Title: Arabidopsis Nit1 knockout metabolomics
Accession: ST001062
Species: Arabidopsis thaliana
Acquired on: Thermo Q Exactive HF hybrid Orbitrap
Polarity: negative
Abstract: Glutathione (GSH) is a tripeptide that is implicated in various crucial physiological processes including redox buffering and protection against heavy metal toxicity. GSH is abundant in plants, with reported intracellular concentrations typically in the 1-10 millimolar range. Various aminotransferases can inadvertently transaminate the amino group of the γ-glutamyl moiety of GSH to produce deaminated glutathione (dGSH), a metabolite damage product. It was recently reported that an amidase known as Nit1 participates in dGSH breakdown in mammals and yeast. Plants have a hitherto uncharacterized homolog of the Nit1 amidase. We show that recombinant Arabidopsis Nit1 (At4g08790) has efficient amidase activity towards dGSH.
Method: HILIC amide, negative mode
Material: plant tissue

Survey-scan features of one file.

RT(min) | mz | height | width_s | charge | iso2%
8.57 | 344.1102 | 3.8e5 | 2 | - | -
8.57 | 390.0981 | 3.3e5 | 2 | - | -
8.57 | 229.0352 | 2.8e5 | 3 | - | -
8.59 | 114.0185 | 3.5e6 | 1 | - | -
8.59 | 182.9962 | 2.7e6 | 7 | - | -
8.59 | 128.0342 | 2.1e6 | 3 | - | -
8.59 | 100.9324 | 4.3e5 | 7 | - | -
8.59 | 165.0303 | 3.6e5 | 2 | - | -
8.59 | 530.1453 | 2.7e5 | 2 | - | -
8.60 | 91.0024 | 2.0e6 | 10 | - | -
8.60 | 437.1174 | 3.4e5 | 2 | - | -
8.60 | 295.0672 | 2.9e5 | 2 | - | -
8.60 | 254.9818 | 9.1e5 | 2 | - | -
8.60 | 329.0832 | 7.2e5 | 3 | - | -
8.60 | 133.0406 | 7.0e5 | 6 | - | -
8.60 | 165.0781 | 5.1e5 | 5 | - | -
8.60 | 132.9864 | 4.9e5 | 2 | - | -
8.60 | 269.0272 | 4.6e5 | 2 | - | -
8.60 | 199.0331 | 4.4e5 | 3 | - | -
8.60 | 388.1495 | 3.8e5 | 2 | - | -
8.61 | 148.0605 | 1.1e6 | 3 | - | -
8.61 | 130.6332 | 7.2e5 | 2 | - | -
8.61 | 131.4586 | 6.9e5 | 2 | - | -
8.61 | 96.9684 | 6.7e5 | 4 | - | -
8.61 | 197.0547 | 4.8e5 | 7 | - | -
8.62 | 301.0558 | 7.9e5 | 3 | - | -
8.62 | 71.0238 | 6.4e5 | 3 | - | -
8.62 | 132.0424 | 4.2e6 | 2 | - | -
8.62 | 285.0819 | 2.3e6 | 3 | 1 | -
8.62 | 111.0189 | 1.8e6 | 3 | - | -
8.62 | 70.0285 | 1.3e6 | 3 | - | -
8.62 | 71.0125 | 1.2e6 | 7 | - | -
8.62 | 72.9918 | 8.2e5 | 6 | - | -
8.62 | 173.0083 | 8.0e5 | 8 | - | -
8.62 | 132.8973 | 7.9e5 | 2 | - | -
8.62 | 401.1418 | 7.9e5 | 3 | - | -
8.62 | 129.2313 | 7.5e5 | 2 | - | -
8.62 | 248.0234 | 5.4e5 | 4 | - | -
8.62 | 96.0079 | 5.1e5 | 3 | - | -
8.62 | 415.0855 | 4.4e5 | 3 | - | -
8.63 | 473.1628 | 2.7e6 | 2 | 1 | -
8.63 | 186.0514 | 1.8e6 | 2 | - | -
8.63 | 133.0191 | 9.5e5 | 5 | - | -
8.63 | 132.9845 | 8.7e5 | 4 | - | -
8.63 | 111.0076 | 6.8e5 | 14 | - | -
8.63 | 165.0006 | 6.7e5 | 5 | - | -
8.63 | 116.0059 | 5.2e5 | 5 | - | -
8.63 | 194.0413 | 4.5e5 | 2 | - | -
8.63 | 269.0882 | 3.4e5 | 3 | - | -
8.64 | 88.9868 | 6.3e5 | 13 | - | -
8.64 | 404.1051 | 3.5e5 | 2 | - | -
8.64 | 150.0221 | 2.5e6 | 3 | - | -
8.64 | 108.0113 | 2.2e6 | 3 | - | -
8.64 | 194.0123 | 1.6e6 | 3 | - | -
8.64 | 194.0487 | 9.0e5 | 5 | - | -
8.64 | 210.0697 | 8.0e5 | 12 | - | -
8.64 | 224.0562 | 7.2e5 | 5 | - | -
8.64 | 252.0442 | 7.1e5 | 3 | - | -
8.64 | 497.1209 | 6.9e5 | 2 | - | -
8.64 | 336.0941 | 6.5e5 | 3 | - | -
8.64 | 306.0766 | 6.4e5 | 2 | - | -
8.64 | 174.0400 | 6.1e5 | 9 | - | -
8.64 | 277.1042 | 5.9e5 | 3 | - | -
8.64 | 344.0825 | 4.6e5 | 2 | - | -
8.64 | 86.0235 | 4.5e5 | 2 | - | -
8.64 | 274.0573 | 3.5e5 | 3 | - | -
8.64 | 130.0468 | 3.2e5 | 3 | - | -
8.65 | 129.0183 | 3.5e6 | 6 | - | -
8.65 | 488.1626 | 2.5e6 | 3 | 1 | -
8.65 | 103.0582 | 2.3e6 | 3 | - | -
8.65 | 215.0322 | 2.3e6 | 3 | - | -
8.65 | 148.0572 | 1.9e6 | 2 | - | -
8.65 | 105.0737 | 1.4e6 | 3 | - | -
8.65 | 151.0761 | 1.4e6 | 2 | - | -
8.65 | 306.0488 | 1.3e6 | 9 | - | -
8.65 | 283.0495 | 1.3e6 | 10 | - | -
8.65 | 131.0342 | 1.2e6 | 6 | - | -
8.65 | 105.0181 | 1.2e6 | 3 | - | -
8.65 | 325.1142 | 1.2e6 | 7 | - | -
8.65 | 269.0240 | 1.1e6 | 1 | - | -
8.65 | 301.0203 | 1.1e6 | 7 | - | -
8.65 | 161.0559 | 1.0e6 | 4 | - | -
8.65 | 311.0988 | 8.2e5 | 6 | - | -
8.65 | 228.0512 | 6.7e5 | 2 | - | -
8.65 | 598.0946 | 6.2e5 | 2 | - | -
8.65 | 85.0282 | 5.8e5 | 5 | - | -
8.65 | 261.0730 | 5.7e5 | 7 | - | -
8.65 | 237.0436 | 5.6e5 | 5 | - | -
8.65 | 233.0303 | 4.9e5 | 3 | - | -
8.65 | 203.0192 | 4.7e5 | 2 | - | -
8.66 | 143.9120 | 9.6e5 | 3 | - | -
8.66 | 148.2246 | 9.2e5 | 2 | - | -
8.66 | 99.0075 | 7.8e5 | 4 | - | -
8.67 | 147.0419 | 3.9e6 | 3 | - | -
8.67 | 315.0813 | 3.7e6 | 4 | 1 | -
8.67 | 87.0075 | 2.3e6 | 9 | - | -
8.67 | 331.0553 | 1.2e6 | 4 | - | -
8.67 | 146.5308 | 1.1e6 | 3 | - | -
8.67 | 320.0990 | 1.0e6 | 2 | - | -
8.67 | 209.0547 | 4.8e5 | 8 | - | -
